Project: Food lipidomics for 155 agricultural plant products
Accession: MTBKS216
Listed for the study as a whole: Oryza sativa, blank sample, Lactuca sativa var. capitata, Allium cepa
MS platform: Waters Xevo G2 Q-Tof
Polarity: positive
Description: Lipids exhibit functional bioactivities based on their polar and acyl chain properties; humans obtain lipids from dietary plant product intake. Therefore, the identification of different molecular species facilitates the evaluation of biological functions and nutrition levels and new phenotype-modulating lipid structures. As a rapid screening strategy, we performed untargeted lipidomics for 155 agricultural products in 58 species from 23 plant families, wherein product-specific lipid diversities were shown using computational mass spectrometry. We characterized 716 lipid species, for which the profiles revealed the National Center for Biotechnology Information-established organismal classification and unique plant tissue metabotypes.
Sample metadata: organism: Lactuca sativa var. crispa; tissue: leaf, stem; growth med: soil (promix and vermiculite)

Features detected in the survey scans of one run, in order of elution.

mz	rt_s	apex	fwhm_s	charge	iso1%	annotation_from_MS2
944.831	478	6.4e3	8	1	69
901.733	479	2.6e3	8	1	57
1012.862	479	2.1e3	6	-	-
924.797	479	2.1e3	8	1	74
858.756	481	3.5e3	5	-	-
806.763	483	2.3e3	4	1	54
604.603	483	2.0e4	5	1	44
587.576	483	5.3e3	5	1	39
658.617	483	4.7e3	5	1	53
922.786	486	4.4e3	7	-	-
923.793	487	2.9e3	6	-	-
871.573	488	2.0e3	5	-	-
682.650	489	4.0e3	6	1	45
884.770	489	2.2e3	4	1	51
846.753	491	9.9e3	6	1	56
872.769	493	1.0e5	6	1	62
914.807	493	7.8e3	6	1	44
913.797	493	7.5e3	6	-	-
877.725	493	4.2e3	5	1	48
901.814	494	1.7e3	3	-	-
708.723	496	5.4e3	5	1	41
691.694	496	5.2e3	5	1	66
939.810	496	2.1e3	11	-	-
898.785	497	2.6e4	10	1	68	TG 54:5, C57H100O6 [M+NH4]+
940.825	497	2.6e3	10	-	-
722.680	498	1.4e4	6	1	57
796.739	499	1.7e3	4	-	-
925.808	501	2.0e3	8	-	-
606.618	502	1.4e4	5	1	54
924.800	504	4.1e3	7	-	-
589.594	504	3.0e3	5	1	60
822.754	505	3.0e3	8	-	-
749.623	505	1.8e3	6	-	-
994.858	505	8.4e3	6	1	77
536.433	507	2.5e3	2	-	-
889.794	508	1.9e3	6	-	-
848.768	509	1.8e4	5	1	61	TG 50:2, C53H98O6 [M+NH4]+
850.767	512	5.5e3	7	1	47
658.648	512	5.3e3	5	1	60
874.784	512	1.1e4	6	1	60	C55H104NO6+
950.816	512	3.1e3	6	1	72
687.650	514	2.3e3	5	-	-
691.635	514	2.4e3	2	-	-
632.632	514	8.4e3	4	1	48
686.645	514	3.6e3	4	-	-
714.501	515	2.1e3	10	-	-
830.712	515	2.4e3	6	-	-
673.591	515	2.2e3	5	-	-
690.507	515	1.7e3	17	1	44
831.720	515	8.4e3	5	1	57
850.749	515	2.0e3	3	-	-
994.859	517	2.0e3	6	1	65
690.617	517	1.1e4	8	1	55	C47H80NO2+
900.800	520	1.4e4	6	1	59	C57H106NO6+
926.832	521	2.0e3	4	-	-
745.743	522	1.9e3	3	-	-
745.734	522	2.5e3	5	-	-
704.632	523	3.8e3	6	-	-
719.726	523	1.8e3	5	1	53
762.767	523	3.2e3	6	1	53
693.710	523	2.5e3	4	-	-
736.754	523	2.4e3	4	1	40
610.648	524	1.9e3	6	1	43
710.735	524	1.7e3	5	1	67
409.381	525	1.6e4	7	1	32	C30H49+
824.773	526	1.7e3	7	1	57
383.366	528	3.0e3	4	-	-
678.617	529	5.6e3	6	1	54
750.711	529	5.0e3	5	1	48
714.504	529	2.2e3	18	-	-
953.836	529	3.2e3	5	1	39
850.783	529	2.4e3	7	-	-
926.817	529	4.6e3	5	-	-
927.819	530	3.2e3	4	-	-
952.831	530	4.6e3	5	-	-
690.505	531	1.7e3	23	-	-
852.781	531	4.7e3	5	1	54
1022.889	531	4.4e3	6	1	83
877.811	531	2.0e3	2	-	-
704.631	532	5.5e3	5	1	47
691.622	532	2.7e3	6	-	-
660.663	533	5.0e3	4	1	42
545.513	533	1.8e3	2	-	-
791.743	533	3.3e3	5	1	35
634.648	534	5.0e3	6	1	63
675.607	535	3.0e3	8	1	44
902.818	536	2.6e3	9	1	84
876.801	536	4.8e3	7	1	65
397.381	538	1.4e4	8	1	28
692.632	539	3.1e4	8	1	47	C47H78O2 [M+NH4]+
978.854	539	2.4e3	7	-	-
1367.236	539	2.0e3	7	-	-
952.835	539	1.8e3	6	-	-
790.742	541	5.8e3	8	1	59
714.508	541	2.1e3	12	-	-
831.765	541	1.9e3	4	-	-
734.677	541	1.8e3	9	-	-
545.508	542	1.1e4	6	1	43
832.777	542	1.8e3	7	-	-
395.367	542	2.1e3	15	-	-
660.665	546	7.8e3	5	1	55
928.833	548	3.8e3	5	1	77
954.849	548	1.9e3	5	-	-
829.783	549	3.8e3	4	1	31
828.779	550	6.2e3	5	-	-
978.864	551	5.5e3	5	1	69
831.727	551	1.7e3	3	-	-
848.749	551	4.5e3	6	1	70
992.844	554	2.3e4	9	1	72
692.630	554	2.0e3	6	-	-
1033.869	555	3.0e3	8	1	95
747.601	556	2.0e3	6	1	37
980.863	556	4.3e3	5	1	69
954.850	557	3.8e3	6	1	69
831.721	558	2.0e4	6	1	57
431.349	558	8.2e3	6	1	28
830.714	559	3.3e3	7	-	-
409.381	562	4.1e3	8	1	32
880.813	562	2.3e3	5	1	46
694.648	563	1.4e4	9	1	52	C47H84NO2+
818.775	563	4.2e3	6	1	60
397.382	564	1.0e4	7	1	31
662.681	567	5.5e3	5	1	50
860.814	571	2.3e3	3	1	29
545.507	571	8.3e3	5	1	41
830.797	571	2.3e3	4	1	59
859.800	572	1.9e3	6	-	-
871.570	573	1.8e3	13	-	-
982.880	576	2.4e3	5	1	77
957.867	576	2.3e3	5	-	-
956.864	577	3.5e3	6	-	-
857.814	579	3.0e3	5	1	54
856.812	580	5.0e3	6	-	-
908.824	581	1.8e3	7	-	-
882.826	581	4.2e3	5	1	63
908.841	582	1.7e3	6	-	-
1061.904	583	2.4e3	7	1	104
1020.874	584	1.4e4	9	1	80
982.880	588	1.9e3	5	-	-
858.806	597	2.3e3	3	-	-
858.817	600	2.4e3	6	1	73
884.852	602	1.8e3	2	-	-
1060.004	605	1.8e3	7	-	-
984.892	605	1.8e3	2	-	-
1058.998	606	3.0e3	6	-	-
884.841	610	2.4e3	7	1	76
1127.059	645	1.7e3	4	-	-
391.284	673	1.9e3	9	-	-
391.285	718	1.8e3	17	1	20
391.285	745	1.8e3	10	1	22
714.504	768	2.0e3	15	-	-
690.507	769	2.2e3	13	1	45
146.981	796	1.8e3	4	-	-
144.984	804	3.9e3	33	-	-
